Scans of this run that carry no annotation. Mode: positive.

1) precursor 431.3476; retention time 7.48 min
(429.321, 16%)
(428.425, 11%)
(207.083, 11%)
(179.052, 13%)
(177.070, 20%)
(175.092, 11%)
(168.052, 14%)
(167.049, 100%)
(165.070, 71%)
(165.033, 28%)
(163.090, 15%)
(161.111, 11%)
(151.054, 33%)
(137.036, 11%)

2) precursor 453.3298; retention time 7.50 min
(453.330, 11%)
(451.389, 2%)
(205.030, 5%)
(188.021, 11%)
(187.018, 100%)

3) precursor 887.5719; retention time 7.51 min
(887.572, 100%)
(885.556, 82%)
(827.549, 9%)
(825.539, 6%)
(609.268, 10%)
(608.259, 14%)
(607.255, 36%)
(606.246, 8%)
(593.279, 8%)
(576.267, 19%)
(575.264, 49%)
(548.240, 10%)
(547.236, 28%)
(515.240, 7%)

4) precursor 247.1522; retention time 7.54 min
(165.092, 15%)
(148.063, 23%)
(124.062, 100%)
(107.035, 11%)
(83.030, 7%)

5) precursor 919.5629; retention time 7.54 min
(919.561, 100%)
(917.551, 32%)
(902.559, 17%)
(662.307, 22%)
(661.305, 47%)
(624.256, 18%)
(622.278, 17%)
(606.280, 21%)
(593.269, 16%)
(591.257, 15%)
(576.270, 23%)
(575.264, 53%)
(536.238, 18%)
(520.243, 23%)

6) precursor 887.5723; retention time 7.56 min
(887.570, 100%)
(885.558, 70%)
(827.550, 6%)
(825.528, 4%)
(609.267, 9%)
(608.256, 17%)
(607.254, 42%)
(606.245, 10%)
(593.279, 7%)
(576.266, 13%)
(575.265, 31%)
(548.238, 11%)
(547.234, 28%)
(515.240, 4%)

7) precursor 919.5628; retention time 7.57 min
(919.562, 100%)
(917.547, 45%)
(902.559, 23%)
(901.552, 23%)
(662.304, 31%)
(661.306, 61%)
(606.286, 27%)
(594.287, 14%)
(593.270, 18%)
(591.261, 24%)
(576.268, 29%)
(575.264, 64%)
(536.239, 13%)
(520.246, 27%)

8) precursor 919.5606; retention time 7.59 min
(919.563, 100%)
(917.548, 50%)
(902.550, 18%)
(901.549, 19%)
(662.310, 20%)
(661.303, 52%)
(624.259, 13%)
(606.282, 22%)
(593.274, 23%)
(592.261, 15%)
(591.259, 28%)
(576.265, 14%)
(575.264, 48%)
(520.243, 18%)

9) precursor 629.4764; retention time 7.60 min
(629.475, 100%)
(627.494, 31%)
(626.480, 7%)
(373.228, 10%)
(356.067, 4%)
(355.061, 6%)
(351.211, 4%)
(349.192, 13%)
(319.215, 7%)
(318.202, 4%)
(317.198, 21%)
(237.095, 3%)
(207.084, 4%)
(195.081, 3%)

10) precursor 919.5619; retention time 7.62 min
(919.565, 100%)
(917.547, 70%)
(901.549, 19%)
(679.281, 19%)
(677.297, 17%)
(662.304, 25%)
(661.306, 30%)
(625.266, 22%)
(622.281, 16%)
(606.280, 22%)
(593.272, 31%)
(591.261, 35%)
(575.264, 57%)
(520.242, 16%)

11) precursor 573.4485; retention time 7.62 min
(573.449, 100%)
(571.476, 12%)
(571.432, 12%)
(570.489, 8%)
(473.355, 6%)
(412.360, 17%)
(411.357, 35%)
(318.202, 11%)
(317.200, 58%)
(311.284, 4%)
(292.141, 4%)
(265.088, 4%)
(195.081, 4%)
(121.077, 5%)

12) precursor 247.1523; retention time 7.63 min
(165.091, 9%)
(148.065, 28%)
(125.065, 6%)
(124.062, 100%)
(107.033, 10%)
(83.028, 4%)

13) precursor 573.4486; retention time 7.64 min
(573.448, 100%)
(571.515, 13%)
(571.448, 15%)
(570.540, 7%)
(570.500, 7%)
(541.372, 6%)
(473.342, 7%)
(412.357, 14%)
(411.357, 42%)
(318.204, 10%)
(317.198, 61%)
(163.128, 8%)
(135.094, 6%)
(95.053, 9%)

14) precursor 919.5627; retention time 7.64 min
(919.563, 100%)
(917.549, 42%)
(902.562, 14%)
(901.545, 17%)
(662.312, 14%)
(661.305, 24%)
(607.283, 15%)
(606.285, 26%)
(593.272, 21%)
(592.263, 13%)
(591.258, 27%)
(576.267, 14%)
(575.260, 40%)
(520.240, 14%)

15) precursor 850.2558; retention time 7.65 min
(445.120, 9%)
(429.082, 26%)
(372.095, 19%)
(371.093, 30%)
(360.019, 13%)
(359.021, 35%)
(357.061, 17%)
(356.063, 32%)
(355.062, 100%)
(341.010, 9%)
(299.052, 34%)
(297.070, 9%)
(284.997, 23%)
(223.047, 23%)

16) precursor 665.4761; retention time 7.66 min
(665.470, 9%)
(663.512, 12%)
(663.457, 11%)
(662.508, 12%)
(495.260, 5%)
(396.176, 4%)
(395.176, 15%)
(352.385, 10%)
(238.099, 7%)
(237.095, 42%)
(235.080, 6%)
(194.105, 12%)
(193.101, 100%)
(191.086, 5%)

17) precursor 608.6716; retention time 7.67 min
(608.670, 100%)
(606.474, 8%)
(605.472, 7%)
(605.411, 3%)
(591.663, 3%)
(590.658, 6%)
(547.268, 3%)
(547.230, 4%)
(353.389, 4%)
(352.387, 18%)
(297.321, 6%)
(296.322, 17%)
(181.102, 6%)
(165.070, 10%)

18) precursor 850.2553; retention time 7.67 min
(430.081, 12%)
(429.083, 26%)
(372.095, 13%)
(371.095, 29%)
(360.021, 14%)
(359.021, 26%)
(357.059, 18%)
(356.061, 33%)
(355.061, 100%)
(341.012, 12%)
(300.052, 10%)
(299.050, 33%)
(284.998, 21%)
(223.048, 19%)

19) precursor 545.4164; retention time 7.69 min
(545.415, 15%)
(543.444, 4%)
(542.466, 4%)
(267.107, 5%)
(223.114, 3%)
(209.095, 3%)
(192.089, 15%)
(191.086, 100%)
(147.020, 3%)

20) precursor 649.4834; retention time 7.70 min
(649.481, 100%)
(647.517, 10%)
(647.466, 16%)
(646.579, 3%)
(646.517, 5%)
(634.573, 3%)
(551.327, 5%)
(519.363, 5%)
(495.264, 11%)
(469.354, 5%)
(468.353, 19%)
(439.207, 4%)
(204.095, 6%)
(193.104, 6%)

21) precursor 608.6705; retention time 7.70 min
(608.672, 100%)
(606.508, 6%)
(606.478, 6%)
(590.659, 9%)
(551.325, 5%)
(496.265, 6%)
(495.264, 11%)
(439.197, 8%)
(353.390, 5%)
(352.383, 18%)
(296.320, 20%)
(181.103, 11%)
(166.074, 6%)
(165.071, 38%)

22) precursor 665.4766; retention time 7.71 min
(665.479, 11%)
(663.521, 12%)
(663.457, 13%)
(662.536, 8%)
(629.374, 12%)
(607.392, 11%)
(551.327, 9%)
(495.263, 22%)
(395.177, 19%)
(352.385, 14%)
(237.094, 46%)
(235.079, 20%)
(194.104, 12%)
(193.102, 100%)

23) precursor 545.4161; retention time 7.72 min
(545.414, 12%)
(543.466, 5%)
(543.433, 5%)
(542.542, 3%)
(542.444, 2%)
(528.422, 2%)
(524.450, 3%)
(267.104, 3%)
(223.115, 2%)
(192.089, 11%)
(191.085, 100%)

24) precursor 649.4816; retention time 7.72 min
(649.480, 100%)
(647.517, 4%)
(647.461, 6%)
(646.487, 2%)
(608.393, 2%)
(607.388, 5%)
(552.336, 3%)
(551.326, 9%)
(519.371, 2%)
(495.263, 13%)
(469.360, 5%)
(468.353, 15%)
(439.198, 4%)
(204.095, 7%)

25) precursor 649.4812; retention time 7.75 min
(649.481, 100%)
(647.521, 3%)
(647.459, 4%)
(607.392, 4%)
(552.334, 2%)
(551.325, 9%)
(496.269, 2%)
(495.264, 11%)
(469.361, 5%)
(468.355, 15%)
(439.199, 5%)
(243.085, 2%)
(204.095, 8%)
(193.103, 2%)

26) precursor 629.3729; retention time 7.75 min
(629.373, 100%)
(627.496, 13%)
(626.478, 2%)
(609.488, 1%)
(375.237, 1%)
(355.055, 1%)
(351.207, 3%)
(350.193, 2%)
(349.189, 14%)
(319.214, 5%)
(313.260, 1%)
(299.052, 1%)
(223.050, 2%)
(207.085, 2%)

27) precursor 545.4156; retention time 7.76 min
(545.412, 23%)
(543.563, 3%)
(543.458, 8%)
(543.402, 4%)
(542.528, 4%)
(542.469, 2%)
(528.425, 3%)
(483.397, 2%)
(267.113, 5%)
(223.113, 4%)
(209.096, 4%)
(193.094, 2%)
(192.089, 16%)
(191.086, 100%)

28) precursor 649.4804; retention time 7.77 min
(649.481, 100%)
(647.518, 4%)
(647.469, 6%)
(608.395, 3%)
(607.395, 11%)
(552.330, 5%)
(551.326, 20%)
(496.267, 7%)
(495.263, 26%)
(469.359, 7%)
(468.355, 15%)
(439.199, 7%)
(222.108, 3%)
(204.094, 7%)

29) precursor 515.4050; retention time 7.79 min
(515.404, 100%)
(513.495, 3%)
(513.423, 4%)
(512.502, 5%)
(485.385, 3%)
(484.380, 19%)
(483.379, 57%)
(475.394, 2%)
(284.255, 2%)
(283.252, 5%)
(257.254, 2%)
(256.250, 6%)
(254.070, 2%)
(109.074, 2%)

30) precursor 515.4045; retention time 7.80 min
(515.404, 100%)
(513.508, 3%)
(513.422, 5%)
(512.502, 4%)
(512.427, 2%)
(485.385, 5%)
(484.383, 22%)
(483.377, 65%)
(283.254, 7%)
(256.250, 8%)
(228.214, 3%)
(123.091, 3%)
(123.017, 2%)
(95.057, 2%)

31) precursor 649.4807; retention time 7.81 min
(649.481, 100%)
(647.468, 7%)
(617.455, 3%)
(609.424, 5%)
(608.417, 15%)
(607.390, 7%)
(552.333, 3%)
(551.326, 11%)
(496.265, 5%)
(495.263, 19%)
(469.360, 6%)
(468.353, 19%)
(439.200, 6%)
(204.095, 6%)

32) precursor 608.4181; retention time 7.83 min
(608.420, 100%)
(606.561, 2%)
(606.473, 4%)
(605.480, 6%)
(552.331, 3%)
(551.326, 8%)
(496.266, 6%)
(495.261, 12%)
(439.196, 5%)
(352.384, 4%)
(331.179, 9%)
(296.318, 4%)
(181.104, 3%)
(165.071, 14%)

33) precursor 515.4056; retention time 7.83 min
(515.406, 100%)
(513.503, 9%)
(513.426, 14%)
(512.499, 12%)
(512.392, 4%)
(485.389, 6%)
(484.381, 23%)
(483.378, 63%)
(473.377, 8%)
(284.253, 4%)
(283.250, 20%)
(257.255, 4%)
(256.249, 17%)
(237.095, 4%)

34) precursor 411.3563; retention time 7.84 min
(411.356, 100%)
(409.212, 8%)
(368.379, 12%)
(275.261, 12%)
(175.093, 11%)
(163.127, 14%)
(163.089, 13%)
(161.075, 17%)
(135.092, 16%)
(133.075, 9%)
(121.075, 11%)
(109.075, 7%)
(95.057, 8%)
(81.039, 7%)

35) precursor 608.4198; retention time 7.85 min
(608.420, 100%)
(606.549, 2%)
(606.492, 3%)
(605.473, 6%)
(605.396, 1%)
(590.660, 1%)
(552.323, 1%)
(495.262, 2%)
(352.387, 3%)
(335.176, 1%)
(333.192, 2%)
(331.177, 6%)
(297.322, 2%)
(296.320, 3%)

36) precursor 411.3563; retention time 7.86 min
(411.356, 100%)
(275.263, 11%)
(177.143, 8%)
(163.128, 9%)
(163.091, 8%)
(161.074, 11%)
(149.109, 15%)
(135.093, 12%)
(123.091, 9%)
(119.058, 8%)
(109.075, 11%)
(97.073, 10%)
(95.057, 9%)
(81.039, 8%)

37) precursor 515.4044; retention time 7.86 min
(515.405, 100%)
(513.506, 4%)
(513.426, 10%)
(512.507, 9%)
(495.480, 2%)
(485.376, 6%)
(484.382, 23%)
(483.376, 60%)
(475.395, 3%)
(473.373, 5%)
(283.251, 12%)
(257.252, 4%)
(256.252, 17%)
(123.093, 3%)

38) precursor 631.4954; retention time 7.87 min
(631.489, 82%)
(629.508, 25%)
(629.377, 18%)
(628.497, 15%)
(587.444, 24%)
(586.436, 70%)
(531.374, 43%)
(530.374, 97%)
(475.315, 27%)
(474.309, 100%)
(419.248, 9%)
(418.247, 19%)
(375.240, 10%)
(319.215, 23%)

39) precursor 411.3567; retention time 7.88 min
(411.356, 100%)
(409.209, 7%)
(352.382, 7%)
(275.261, 15%)
(175.090, 16%)
(161.074, 8%)
(157.082, 9%)
(123.091, 7%)
(121.074, 11%)
(109.075, 13%)
(107.058, 7%)
(105.043, 6%)
(97.071, 12%)
(97.036, 6%)

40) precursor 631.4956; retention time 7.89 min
(631.493, 26%)
(629.544, 13%)
(629.505, 11%)
(628.494, 5%)
(588.439, 6%)
(587.440, 18%)
(586.438, 58%)
(531.376, 23%)
(530.373, 83%)
(475.312, 27%)
(474.311, 100%)
(419.244, 5%)
(418.247, 21%)
(319.215, 9%)

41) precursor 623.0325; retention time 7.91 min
(623.032, 100%)
(620.708, 11%)
(558.016, 37%)
(541.008, 10%)
(540.004, 91%)
(477.985, 32%)
(475.989, 21%)
(457.980, 8%)
(455.983, 18%)
(415.968, 14%)
(413.970, 13%)
(393.964, 19%)
(331.943, 11%)
(289.931, 6%)

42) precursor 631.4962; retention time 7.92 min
(631.493, 27%)
(629.518, 20%)
(628.495, 9%)
(587.442, 25%)
(586.437, 58%)
(531.376, 27%)
(530.371, 72%)
(475.314, 38%)
(474.310, 100%)
(419.250, 9%)
(418.246, 27%)
(362.178, 9%)
(351.202, 10%)
(319.210, 9%)

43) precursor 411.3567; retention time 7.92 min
(411.356, 100%)
(409.212, 6%)
(275.262, 7%)
(175.091, 12%)
(163.128, 6%)
(163.093, 6%)
(149.110, 7%)
(137.109, 6%)
(135.094, 9%)
(121.075, 6%)
(109.075, 8%)
(107.056, 6%)
(95.056, 6%)
(81.038, 9%)

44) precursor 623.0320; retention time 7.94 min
(623.033, 100%)
(620.709, 12%)
(558.015, 30%)
(541.004, 9%)
(540.004, 81%)
(477.985, 38%)
(475.993, 17%)
(455.981, 14%)
(415.968, 12%)
(413.970, 11%)
(393.963, 19%)
(351.952, 6%)
(331.944, 12%)
(289.932, 7%)

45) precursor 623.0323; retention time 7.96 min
(623.032, 100%)
(620.709, 9%)
(558.015, 28%)
(541.007, 8%)
(540.004, 82%)
(477.985, 35%)
(475.991, 19%)
(455.983, 16%)
(415.965, 12%)
(413.973, 15%)
(393.962, 18%)
(351.952, 9%)
(331.944, 10%)
(289.931, 6%)

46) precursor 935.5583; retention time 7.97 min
(935.557, 86%)
(933.553, 23%)
(708.310, 32%)
(707.309, 59%)
(636.288, 50%)
(635.286, 100%)
(634.279, 23%)
(609.269, 14%)
(607.287, 18%)
(606.282, 37%)
(594.281, 12%)
(593.274, 14%)
(521.247, 16%)
(520.245, 29%)

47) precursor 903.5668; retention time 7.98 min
(903.566, 100%)
(901.555, 87%)
(886.559, 16%)
(661.306, 16%)
(625.266, 24%)
(624.261, 19%)
(606.285, 16%)
(594.278, 22%)
(593.277, 76%)
(592.269, 25%)
(576.265, 23%)
(575.265, 58%)
(533.253, 22%)
(520.245, 18%)

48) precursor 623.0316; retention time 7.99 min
(623.032, 100%)
(620.707, 11%)
(558.015, 33%)
(541.009, 10%)
(540.004, 95%)
(477.985, 37%)
(475.991, 22%)
(457.979, 6%)
(455.984, 20%)
(415.966, 14%)
(413.971, 14%)
(393.964, 23%)
(351.951, 9%)
(331.944, 13%)

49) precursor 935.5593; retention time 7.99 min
(935.558, 60%)
(933.541, 21%)
(917.544, 8%)
(915.525, 10%)
(901.561, 10%)
(767.536, 11%)
(708.307, 12%)
(707.308, 32%)
(637.287, 11%)
(636.289, 35%)
(635.287, 100%)
(634.280, 18%)
(606.284, 12%)
(520.243, 20%)

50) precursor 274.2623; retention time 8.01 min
(274.262, 100%)
(256.248, 17%)
(254.233, 11%)
(212.220, 6%)
(102.062, 8%)
(95.057, 5%)
(88.044, 18%)

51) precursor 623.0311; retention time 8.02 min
(623.033, 100%)
(620.707, 10%)
(558.015, 34%)
(541.007, 10%)
(540.004, 97%)
(477.985, 36%)
(475.989, 24%)
(455.984, 21%)
(415.967, 15%)
(413.970, 12%)
(393.964, 21%)
(351.951, 10%)
(331.944, 13%)
(289.932, 8%)

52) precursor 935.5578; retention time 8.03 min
(935.553, 68%)
(933.548, 56%)
(916.535, 21%)
(915.534, 31%)
(767.524, 19%)
(707.304, 36%)
(636.284, 39%)
(635.286, 100%)
(634.276, 28%)
(607.252, 21%)
(605.239, 19%)
(592.265, 26%)
(577.243, 17%)
(520.240, 18%)

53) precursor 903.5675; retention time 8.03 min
(903.567, 100%)
(901.547, 40%)
(886.556, 13%)
(885.559, 15%)
(661.300, 19%)
(625.263, 28%)
(608.258, 17%)
(594.283, 16%)
(593.273, 43%)
(592.262, 14%)
(576.268, 18%)
(575.264, 72%)
(522.228, 16%)
(515.244, 15%)

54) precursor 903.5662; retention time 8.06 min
(903.567, 100%)
(901.552, 39%)
(886.558, 17%)
(885.554, 14%)
(661.301, 23%)
(625.265, 22%)
(609.271, 20%)
(608.265, 27%)
(593.272, 41%)
(592.267, 14%)
(576.269, 22%)
(575.264, 64%)
(520.245, 16%)
(515.237, 12%)

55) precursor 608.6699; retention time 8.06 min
(608.670, 100%)
(606.532, 5%)
(606.462, 7%)
(605.499, 4%)
(605.454, 3%)
(590.654, 4%)
(354.388, 3%)
(352.386, 19%)
(333.194, 10%)
(331.180, 13%)
(329.160, 8%)
(300.315, 4%)
(297.328, 4%)
(296.320, 25%)

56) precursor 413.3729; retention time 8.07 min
(413.376, 31%)
(411.435, 69%)
(411.357, 7%)
(411.191, 8%)
(410.431, 100%)
(395.362, 7%)
(368.380, 12%)
(352.388, 10%)
(149.112, 8%)
(123.053, 7%)
(119.061, 10%)
(109.075, 12%)
(109.037, 49%)
(97.036, 28%)

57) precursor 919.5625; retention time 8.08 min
(919.562, 100%)
(917.548, 96%)
(902.555, 17%)
(901.549, 18%)
(691.313, 24%)
(635.290, 24%)
(622.274, 21%)
(621.266, 19%)
(620.262, 37%)
(594.278, 42%)
(593.275, 84%)
(535.229, 22%)
(534.226, 30%)
(355.064, 28%)

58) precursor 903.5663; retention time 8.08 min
(903.567, 100%)
(901.552, 21%)
(885.555, 15%)
(661.307, 10%)
(625.260, 17%)
(609.268, 13%)
(608.262, 20%)
(593.276, 22%)
(591.256, 11%)
(577.246, 11%)
(576.268, 15%)
(575.265, 32%)
(522.225, 16%)
(515.240, 9%)

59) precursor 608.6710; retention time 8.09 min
(608.670, 100%)
(606.497, 5%)
(605.505, 4%)
(605.460, 4%)
(591.666, 4%)
(590.658, 5%)
(353.386, 5%)
(352.386, 17%)
(333.191, 5%)
(331.176, 13%)
(329.162, 6%)
(297.325, 4%)
(296.321, 17%)
(193.103, 4%)

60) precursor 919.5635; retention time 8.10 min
(919.563, 100%)
(917.544, 87%)
(902.553, 18%)
(900.539, 22%)
(635.292, 18%)
(622.277, 34%)
(621.266, 18%)
(620.261, 43%)
(594.280, 30%)
(593.274, 74%)
(535.227, 22%)
(534.225, 49%)
(519.231, 24%)
(355.061, 30%)

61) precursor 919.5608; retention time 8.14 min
(919.561, 56%)
(917.547, 100%)
(901.554, 14%)
(900.541, 19%)
(622.278, 19%)
(621.266, 26%)
(620.263, 55%)
(594.279, 15%)
(593.275, 42%)
(589.242, 25%)
(535.226, 20%)
(534.224, 54%)
(533.215, 17%)
(474.205, 14%)

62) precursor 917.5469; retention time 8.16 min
(917.544, 100%)
(901.548, 16%)
(900.543, 19%)
(677.300, 14%)
(622.273, 19%)
(621.266, 25%)
(620.263, 50%)
(593.275, 29%)
(590.247, 18%)
(589.245, 34%)
(535.230, 25%)
(534.224, 41%)
(533.219, 18%)
(506.228, 16%)

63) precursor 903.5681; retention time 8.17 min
(903.566, 100%)
(901.554, 28%)
(886.555, 11%)
(885.561, 15%)
(663.282, 23%)
(626.267, 12%)
(625.265, 26%)
(609.266, 14%)
(608.262, 24%)
(593.273, 11%)
(577.245, 25%)
(565.242, 13%)
(522.224, 11%)
(517.219, 12%)

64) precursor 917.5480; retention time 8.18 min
(917.547, 100%)
(901.555, 19%)
(900.543, 22%)
(677.293, 18%)
(675.278, 20%)
(622.280, 20%)
(620.263, 59%)
(593.272, 24%)
(591.257, 34%)
(590.247, 24%)
(589.244, 69%)
(535.227, 18%)
(534.223, 54%)
(529.220, 26%)

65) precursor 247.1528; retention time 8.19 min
(165.095, 12%)
(149.066, 4%)
(148.064, 33%)
(125.066, 7%)
(124.062, 100%)
(107.032, 8%)
(83.029, 4%)

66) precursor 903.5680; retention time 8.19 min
(903.567, 100%)
(901.552, 33%)
(886.560, 11%)
(885.549, 21%)
(663.282, 18%)
(626.268, 11%)
(625.265, 28%)
(609.267, 13%)
(608.262, 16%)
(593.272, 12%)
(577.241, 24%)
(575.263, 15%)
(522.225, 13%)
(517.222, 12%)

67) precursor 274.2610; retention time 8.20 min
(274.261, 100%)
(256.257, 14%)
(254.233, 14%)
(230.238, 6%)
(106.060, 4%)
(88.047, 5%)

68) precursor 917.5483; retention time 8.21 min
(917.548, 100%)
(900.546, 18%)
(677.303, 20%)
(675.283, 29%)
(659.291, 17%)
(622.279, 18%)
(621.272, 26%)
(620.265, 53%)
(591.256, 28%)
(590.248, 40%)
(589.244, 99%)
(534.224, 55%)
(533.216, 18%)
(529.220, 26%)

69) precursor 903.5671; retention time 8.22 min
(903.566, 100%)
(901.551, 45%)
(886.561, 14%)
(885.550, 20%)
(663.280, 16%)
(661.302, 9%)
(626.262, 11%)
(625.263, 32%)
(609.265, 9%)
(593.273, 14%)
(577.243, 19%)
(575.263, 10%)
(565.241, 12%)
(520.243, 12%)

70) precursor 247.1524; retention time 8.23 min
(228.218, 2%)
(189.092, 3%)
(165.092, 10%)
(149.068, 2%)
(148.064, 21%)
(125.066, 5%)
(124.062, 100%)
(107.032, 6%)
(83.030, 8%)

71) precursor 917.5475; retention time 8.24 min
(917.546, 62%)
(900.542, 13%)
(677.293, 16%)
(676.282, 15%)
(675.284, 36%)
(622.277, 12%)
(621.268, 11%)
(620.266, 19%)
(593.273, 12%)
(591.256, 18%)
(590.246, 43%)
(589.245, 100%)
(534.225, 20%)
(529.222, 26%)

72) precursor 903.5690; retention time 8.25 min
(903.567, 100%)
(901.551, 65%)
(886.565, 16%)
(885.563, 20%)
(663.284, 14%)
(626.270, 21%)
(625.268, 48%)
(607.258, 14%)
(581.275, 10%)
(577.242, 19%)
(575.266, 9%)
(565.245, 18%)
(538.256, 10%)
(517.218, 9%)

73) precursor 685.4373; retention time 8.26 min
(685.437, 100%)

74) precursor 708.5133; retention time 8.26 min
(665.463, 8%)
(664.458, 36%)
(663.454, 74%)
(609.396, 12%)
(608.395, 42%)
(607.390, 96%)
(553.333, 8%)
(552.331, 43%)
(551.327, 100%)
(497.271, 5%)
(496.266, 27%)
(495.263, 87%)
(440.201, 5%)
(439.200, 17%)

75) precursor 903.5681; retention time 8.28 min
(903.562, 87%)
(901.554, 100%)
(886.568, 14%)
(885.558, 23%)
(841.534, 11%)
(661.297, 10%)
(626.267, 14%)
(625.267, 37%)
(608.258, 19%)
(607.252, 16%)
(606.283, 10%)
(589.244, 14%)
(565.244, 15%)
(538.257, 11%)

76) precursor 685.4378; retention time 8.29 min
(685.437, 100%)

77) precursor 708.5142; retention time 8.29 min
(665.461, 8%)
(664.458, 33%)
(663.455, 71%)
(609.398, 10%)
(608.394, 45%)
(607.391, 94%)
(553.333, 8%)
(552.330, 39%)
(551.327, 100%)
(497.269, 4%)
(496.267, 30%)
(495.263, 90%)
(440.203, 4%)
(439.199, 14%)

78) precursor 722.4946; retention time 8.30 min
(686.441, 32%)
(685.437, 100%)
(664.458, 7%)
(663.455, 12%)
(608.395, 9%)
(607.391, 20%)
(552.331, 9%)
(551.327, 23%)
(496.267, 6%)
(495.264, 22%)
(439.200, 4%)

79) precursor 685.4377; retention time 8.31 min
(685.438, 100%)

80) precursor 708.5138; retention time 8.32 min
(665.463, 8%)
(664.458, 40%)
(663.455, 73%)
(609.398, 10%)
(608.395, 44%)
(607.391, 96%)
(553.333, 8%)
(552.331, 41%)
(551.327, 100%)
(497.271, 5%)
(496.267, 28%)
(495.264, 91%)
(440.204, 6%)
(439.200, 17%)

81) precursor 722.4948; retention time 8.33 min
(686.440, 31%)
(685.437, 100%)
(665.461, 2%)
(664.458, 9%)
(663.455, 16%)
(609.398, 2%)
(608.394, 11%)
(607.391, 25%)
(553.334, 2%)
(552.331, 12%)
(551.327, 30%)
(496.266, 8%)
(495.263, 25%)
(439.199, 5%)

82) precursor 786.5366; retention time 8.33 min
(665.456, 4%)
(664.456, 15%)
(663.455, 25%)
(608.395, 15%)
(607.391, 32%)
(552.330, 12%)
(551.327, 32%)
(496.265, 7%)
(495.263, 27%)
(439.198, 3%)
(125.062, 9%)
(124.062, 100%)
(123.067, 4%)
(122.071, 3%)

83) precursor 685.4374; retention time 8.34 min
(685.437, 100%)

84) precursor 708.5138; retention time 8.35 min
(665.462, 7%)
(664.458, 35%)
(663.454, 70%)
(609.396, 8%)
(608.395, 41%)
(607.391, 96%)
(553.333, 7%)
(552.331, 42%)
(551.328, 100%)
(497.271, 5%)
(496.266, 32%)
(495.264, 88%)
(440.201, 4%)
(439.199, 19%)

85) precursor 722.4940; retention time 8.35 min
(686.441, 30%)
(685.437, 100%)
(665.460, 2%)
(664.458, 9%)
(663.454, 18%)
(609.396, 2%)
(608.395, 12%)
(607.391, 26%)
(553.330, 2%)
(552.330, 12%)
(551.327, 30%)
(496.267, 9%)
(495.264, 28%)
(439.199, 6%)

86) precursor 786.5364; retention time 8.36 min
(665.462, 3%)
(664.457, 15%)
(663.455, 24%)
(608.394, 16%)
(607.390, 35%)
(552.331, 13%)
(551.327, 38%)
(496.266, 8%)
(495.263, 22%)
(439.199, 3%)
(125.062, 10%)
(124.062, 100%)
(123.066, 4%)
(122.071, 4%)

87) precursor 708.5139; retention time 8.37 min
(665.461, 6%)
(664.458, 37%)
(663.454, 66%)
(609.397, 9%)
(608.394, 43%)
(607.391, 93%)
(553.333, 8%)
(552.330, 37%)
(551.327, 100%)
(497.271, 6%)
(496.267, 27%)
(495.263, 93%)
(440.200, 5%)
(439.198, 16%)

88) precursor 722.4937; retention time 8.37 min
(686.440, 31%)
(685.437, 100%)
(664.458, 8%)
(663.454, 17%)
(609.397, 3%)
(608.394, 12%)
(607.391, 28%)
(553.333, 2%)
(552.331, 12%)
(551.327, 31%)
(496.267, 9%)
(495.263, 29%)
(439.199, 5%)

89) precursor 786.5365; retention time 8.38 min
(665.461, 3%)
(664.458, 13%)
(663.455, 29%)
(609.396, 4%)
(608.396, 17%)
(607.391, 38%)
(552.330, 14%)
(551.326, 35%)
(496.266, 8%)
(495.263, 28%)
(439.201, 4%)
(125.062, 9%)
(124.061, 100%)
(123.066, 4%)

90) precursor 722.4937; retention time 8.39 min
(686.441, 30%)
(685.438, 100%)
(664.458, 10%)
(663.454, 18%)
(609.401, 2%)
(608.395, 13%)
(607.391, 29%)
(553.334, 2%)
(552.331, 14%)
(551.327, 36%)
(496.267, 11%)
(495.263, 35%)
(440.202, 2%)
(439.198, 8%)

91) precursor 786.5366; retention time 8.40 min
(665.458, 3%)
(664.458, 14%)
(663.454, 26%)
(608.394, 16%)
(607.391, 40%)
(552.333, 14%)
(551.327, 41%)
(496.266, 9%)
(495.264, 27%)
(439.200, 4%)
(125.062, 11%)
(124.062, 100%)
(123.066, 4%)
(122.071, 4%)

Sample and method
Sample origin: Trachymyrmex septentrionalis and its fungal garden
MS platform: impact HD
Material: fungus garden
Extract: dichloromethane:methanol 2:1
Latitude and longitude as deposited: 35.86 N, 78.76 W
Dataset: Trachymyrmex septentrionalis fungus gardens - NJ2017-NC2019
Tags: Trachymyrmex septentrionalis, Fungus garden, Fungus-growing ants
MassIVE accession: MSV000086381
